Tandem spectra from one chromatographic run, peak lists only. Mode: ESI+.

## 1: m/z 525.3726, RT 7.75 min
[83.0512, 5], [135.0861, 3], [198.1849, 4], [211.0837, 4]
[221.1447, 3], [239.0567, 3], [242.1610, 3], [251.0622, 3]
[265.1287, 5], [297.2342, 3], [339.2793, 3], [353.2707, 4]
[436.1915, 3], [455.2150, 3], [464.2870, 3], [468.0702, 3]
[475.0032, 3], [489.3541, 4], [523.2594, 4], [523.3055, 6]
[523.3589, 11], [525.3745, 100]

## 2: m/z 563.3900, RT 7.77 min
[93.0702, 19], [117.0933, 14], [165.0984, 16], [181.0627, 19]
[207.0933, 16], [207.1357, 100], [208.1344, 32], [249.1481, 26]
[251.1251, 29], [261.1106, 28], [265.2528, 29], [267.1518, 33]
[268.1006, 16], [284.2678, 20], [293.1160, 16], [298.1375, 56]
[325.1686, 26], [337.2258, 22], [379.2954, 16], [529.5271, 18]
[560.3448, 17], [561.3904, 22]

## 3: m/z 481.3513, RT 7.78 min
[123.1181, 39], [163.1189, 39], [171.1057, 35], [174.1409, 68]
[185.0154, 55], [189.1139, 56], [190.0876, 42], [195.1052, 34]
[205.0889, 25], [223.1741, 30], [235.1816, 25], [241.1910, 32]
[292.2330, 29], [319.2606, 31], [331.2314, 25], [368.1582, 24]
[391.3075, 28], [462.3396, 30], [465.3712, 58], [479.0849, 27]
[479.1982, 30], [479.3161, 100]

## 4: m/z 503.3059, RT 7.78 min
[149.0557, 11], [171.1032, 16], [193.1299, 17], [203.1760, 11]
[227.0614, 10], [227.1185, 82], [228.1302, 20], [239.2396, 10]
[245.1375, 52], [246.1327, 12], [247.1351, 12], [313.2702, 76]
[314.2774, 24], [363.1757, 11], [430.2247, 10], [483.2350, 13]
[483.3684, 100], [484.3545, 35], [500.9580, 12], [501.2752, 10]
[501.3118, 10], [501.3745, 30]

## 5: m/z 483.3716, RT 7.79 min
[107.0822, 3], [111.0399, 2], [113.1252, 2], [125.1004, 5]
[171.0992, 2], [177.1516, 2], [189.0713, 2], [189.1015, 4]
[189.1577, 2], [227.1288, 5], [228.1398, 3], [260.2524, 2]
[265.2050, 2], [269.2318, 2], [278.2001, 2], [283.1717, 3]
[327.2505, 2], [337.2272, 2], [465.3849, 3], [466.3633, 4]
[481.3550, 10], [483.3732, 100]

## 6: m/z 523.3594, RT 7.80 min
[109.1049, 60], [129.0679, 44], [147.1192, 53], [169.0303, 54]
[173.0917, 42], [179.1318, 92], [184.0683, 72], [185.0974, 46]
[193.1492, 66], [195.1400, 73], [208.1746, 82], [214.0408, 51]
[249.1469, 42], [257.1324, 64], [287.2617, 62], [291.1289, 91]
[417.3557, 46], [483.3378, 42], [504.3719, 74], [506.3511, 56]
[521.3310, 100], [521.3853, 43]

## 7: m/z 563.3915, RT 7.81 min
[101.0670, 17], [133.0882, 15], [159.1176, 17], [207.1002, 42]
[207.1392, 100], [208.1436, 24], [235.1362, 17], [249.1401, 18]
[251.0993, 16], [251.1310, 47], [265.2542, 14], [266.2679, 19]
[267.1593, 59], [277.2110, 15], [281.1416, 26], [298.1349, 71]
[299.1371, 20], [326.1927, 14], [396.2557, 19], [411.3571, 18]
[561.3582, 18], [563.3929, 58]

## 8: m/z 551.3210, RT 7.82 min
[97.0622, 6], [109.0979, 8], [111.1052, 6], [133.0481, 6]
[137.0967, 6], [161.1272, 7], [227.1050, 6], [245.1757, 8]
[251.0948, 7], [288.1376, 10], [337.1126, 5], [339.1019, 8]
[366.1610, 5], [377.2017, 7], [402.8163, 5], [451.2386, 6]
[494.9981, 6], [533.4284, 7], [548.3947, 6], [549.3098, 22]
[549.3591, 13], [551.3239, 100]

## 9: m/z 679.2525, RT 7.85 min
[139.0437, 7], [205.1090, 5], [213.1454, 5], [225.2237, 6]
[231.2136, 6], [306.1572, 6], [313.1605, 6], [316.2805, 5]
[323.2521, 6], [337.0745, 14], [337.1125, 44], [338.1070, 5]
[365.1328, 100], [366.1352, 39], [367.2510, 5], [389.1421, 6]
[401.2968, 5], [407.2827, 7], [481.1790, 5], [505.3382, 5]
[660.4742, 5], [677.4734, 7]

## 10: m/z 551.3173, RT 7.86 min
[119.0597, 3], [137.1366, 3], [183.1075, 3], [197.1121, 4]
[207.1511, 3], [291.3015, 3], [298.2895, 4], [338.1126, 3]
[366.2033, 5], [375.2018, 3], [405.2826, 3], [415.1794, 3]
[449.2528, 5], [451.2691, 3], [462.3190, 3], [494.4101, 4]
[495.2503, 6], [496.2676, 4], [542.6589, 3], [548.3937, 3]
[549.3134, 7], [551.3194, 100]

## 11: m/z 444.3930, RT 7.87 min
[97.0261, 34], [106.0504, 60], [108.0813, 43], [109.1022, 38]
[123.1166, 36], [135.0086, 34], [149.1433, 37], [151.0763, 47]
[165.0984, 43], [179.0490, 38], [189.1532, 40], [203.1759, 43]
[233.0801, 78], [243.1468, 44], [251.1686, 44], [267.1785, 39]
[275.2261, 40], [301.1862, 35], [315.0906, 64], [340.3126, 38]
[425.3868, 100], [426.4118, 47]

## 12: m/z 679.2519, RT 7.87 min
[105.0332, 8], [125.9982, 7], [133.0706, 9], [150.0679, 8]
[159.1120, 11], [161.1365, 7], [165.0823, 9], [323.0811, 7]
[337.1041, 34], [338.1045, 9], [348.1316, 8], [349.2090, 7]
[358.2399, 9], [365.1349, 100], [366.1411, 37], [367.1399, 7]
[437.2362, 6], [492.1176, 7], [505.3088, 7], [628.4418, 7]
[676.4818, 6], [677.4732, 11]

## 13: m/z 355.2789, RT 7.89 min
[111.1103, 16], [121.1000, 15], [131.0833, 21], [149.1212, 21]
[199.1769, 15], [214.1490, 9], [283.2515, 14], [313.2531, 25]
[313.2828, 10], [331.2263, 18], [331.3065, 15], [341.9051, 3]
[349.3031, 16], [355.2759, 100]

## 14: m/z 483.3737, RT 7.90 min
[111.1158, 36], [176.1062, 21], [199.1197, 23], [199.1471, 36]
[204.1816, 20], [255.1547, 38], [311.2766, 11], [327.1941, 13]
[341.2032, 21], [447.3931, 16], [463.4030, 29], [465.3754, 19]
[481.2631, 31], [481.3694, 100]

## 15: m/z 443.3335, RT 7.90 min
[95.0822, 29], [97.1038, 25], [106.0549, 22], [109.1007, 55]
[125.1290, 19], [133.0999, 20], [159.1159, 40], [171.1059, 26]
[173.0767, 30], [189.1731, 19], [203.1837, 27], [227.1252, 30]
[236.9889, 23], [255.0422, 23], [259.0303, 20], [271.2023, 35]
[281.1955, 24], [347.2820, 25], [349.1911, 20], [409.3380, 30]
[441.3638, 37], [443.3302, 100]

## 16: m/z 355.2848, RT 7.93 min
[95.0857, 37], [97.0964, 39], [109.0926, 46], [111.0474, 39]
[121.1056, 46], [131.0873, 36], [167.1275, 34], [183.2129, 39]
[222.0512, 89], [233.2093, 33], [248.2465, 32], [256.2554, 38]
[281.2510, 33], [313.2835, 43], [331.2328, 47], [331.3028, 100]
[332.2484, 34], [332.2887, 75], [332.3099, 57], [338.3170, 69]
[353.2766, 48], [353.3458, 34]

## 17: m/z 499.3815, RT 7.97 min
[163.0674, 30], [200.1241, 32], [207.1585, 37], [258.1534, 36]
[261.1138, 29], [283.1364, 34], [288.2096, 26], [299.1742, 28]
[316.1388, 29], [346.2420, 23], [371.2208, 30], [381.2727, 34]
[405.3207, 28], [413.2928, 42], [424.3738, 29], [439.3168, 27]
[469.2551, 27], [473.3504, 37], [479.3584, 29], [490.3521, 29]
[497.2483, 31], [497.3565, 100]

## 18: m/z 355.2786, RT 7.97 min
[97.0947, 64], [161.1334, 73], [223.2080, 100], [279.2181, 48]
[313.2930, 44], [313.3279, 55], [331.2947, 70], [332.2967, 58]
[333.2743, 90], [336.3212, 99], [349.3114, 100], [353.2841, 45]

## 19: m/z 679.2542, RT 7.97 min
[99.0830, 8], [115.0820, 9], [122.1022, 9], [157.1207, 8]
[175.1285, 12], [176.1258, 13], [213.1482, 11], [245.1537, 14]
[247.2330, 8], [310.2607, 9], [321.1429, 9], [336.2174, 9]
[337.1104, 38], [337.6852, 7], [338.0951, 13], [365.1360, 100]
[366.1065, 13], [366.1408, 15], [367.0464, 8], [447.2495, 8]
[677.3334, 9], [677.4678, 8]

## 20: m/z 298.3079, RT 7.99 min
[95.0818, 14], [167.0747, 11], [175.1399, 7], [243.2120, 15]
[245.2282, 13], [257.2487, 14], [275.2530, 12], [298.3059, 100]

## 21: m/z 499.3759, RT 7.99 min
[136.0615, 14], [157.0681, 21], [165.0140, 17], [181.1167, 15]
[195.0657, 33], [197.0831, 20], [239.1114, 15], [257.0311, 100]
[258.0266, 19], [271.1720, 15], [279.2288, 20], [313.0989, 38]
[323.2738, 17], [333.2476, 16], [345.2352, 16], [363.1831, 14]
[378.1313, 21], [459.2766, 20], [467.3678, 27], [484.3719, 14]
[497.3622, 65], [497.4070, 17]

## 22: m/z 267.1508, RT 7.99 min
[80.0533, 100]

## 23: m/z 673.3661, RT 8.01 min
[117.0890, 14], [157.0977, 6], [159.1280, 7], [183.1000, 7]
[195.1420, 10], [233.1675, 13], [251.1871, 8], [262.1863, 8]
[293.2315, 6], [331.1169, 7], [379.1943, 6], [393.1444, 7]
[407.2060, 40], [408.2214, 6], [472.2316, 6], [487.1605, 7]
[543.2426, 9], [566.3997, 7], [658.4971, 6], [671.4343, 11]
[671.4803, 14], [673.3747, 100]

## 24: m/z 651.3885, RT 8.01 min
[101.0931, 15], [115.0733, 25], [117.0967, 21], [175.1313, 15]
[204.9957, 14], [233.1755, 25], [250.9921, 27], [278.9907, 81]
[337.0244, 17], [337.0645, 20], [337.1064, 100], [338.1003, 15]
[338.1331, 13], [409.1088, 13], [465.1988, 21], [466.1464, 13]
[483.3313, 14], [521.2501, 27], [549.3199, 12], [577.2899, 27]
[577.3288, 27], [649.4440, 16]

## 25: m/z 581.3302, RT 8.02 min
[167.0190, 28], [171.1167, 27], [223.0280, 21], [239.0180, 16]
[244.9930, 23], [251.1261, 24], [262.9728, 20], [270.2694, 16]
[279.0824, 28], [284.1754, 20], [291.0583, 26], [390.3034, 18]
[395.3306, 25], [437.3468, 17], [451.1999, 17], [526.2438, 24]
[547.3568, 17], [560.4738, 19], [563.4528, 17], [578.3823, 16]
[579.3739, 30], [581.3254, 100]

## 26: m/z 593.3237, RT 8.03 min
[149.0538, 14], [183.0951, 13], [188.1289, 16], [203.1700, 14]
[218.9763, 14], [313.2686, 15], [315.2959, 19], [317.1778, 14]
[349.1745, 13], [379.1212, 12], [411.3675, 15], [421.3455, 20]
[437.2173, 17], [463.1704, 16], [481.2134, 13], [502.2521, 13]
[537.2507, 18], [537.3038, 19], [591.2720, 16], [591.3641, 26]
[591.4072, 43], [593.3188, 100]

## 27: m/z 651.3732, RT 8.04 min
[83.0644, 16], [207.0087, 20], [217.1148, 15], [232.9781, 48]
[250.9857, 25], [260.9671, 15], [278.9075, 15], [278.9332, 24]
[278.9858, 100], [279.9886, 19], [291.7012, 18], [296.9871, 27]
[335.0242, 23], [335.0490, 20], [337.0979, 83], [338.1122, 29]
[391.1280, 16], [465.1865, 26], [577.2309, 33], [577.3054, 60]
[578.3137, 25], [630.4702, 16]

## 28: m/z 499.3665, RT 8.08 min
[111.1161, 6], [135.1018, 6], [147.1075, 6], [189.1217, 7]
[192.1016, 9], [193.1143, 7], [194.9048, 5], [241.0833, 6]
[258.0270, 9], [262.1145, 7], [280.2144, 5], [286.2973, 5]
[371.2191, 5], [382.2014, 7], [458.2861, 6], [459.2650, 12]
[459.3185, 100], [460.3211, 26], [461.3087, 7], [463.4068, 9]
[477.3249, 8], [497.3647, 22]

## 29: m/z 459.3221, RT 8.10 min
[95.0828, 7], [98.1027, 6], [115.0684, 7], [151.1044, 8]
[161.1360, 10], [169.0162, 7], [177.1628, 12], [189.1725, 8]
[203.1616, 6], [207.1708, 9], [263.1774, 7], [296.2521, 9]
[355.2739, 8], [389.2962, 7], [439.3554, 7], [441.3009, 9]
[441.3741, 14], [443.3504, 11], [457.3076, 14], [457.3727, 7]
[457.4312, 11], [459.3154, 100]

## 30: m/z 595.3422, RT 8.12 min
[107.0848, 9], [147.1182, 10], [174.0977, 12], [187.1462, 12]
[203.0581, 11], [255.1499, 14], [271.2722, 13], [275.1627, 9]
[281.2018, 7], [311.3005, 8], [325.2253, 7], [352.1835, 8]
[366.2519, 8], [409.3271, 8], [417.2829, 6], [425.3201, 8]
[437.3297, 11], [465.2189, 11], [481.2969, 7], [488.3531, 6]
[592.4174, 12], [595.3475, 100]

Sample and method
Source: Homo sapiens
Instrument: maXis
Material: skin swab
Treatment: decomposition of donor body outdoors
Clinical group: deceased
Method: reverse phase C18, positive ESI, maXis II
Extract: 80% methanol
Dataset: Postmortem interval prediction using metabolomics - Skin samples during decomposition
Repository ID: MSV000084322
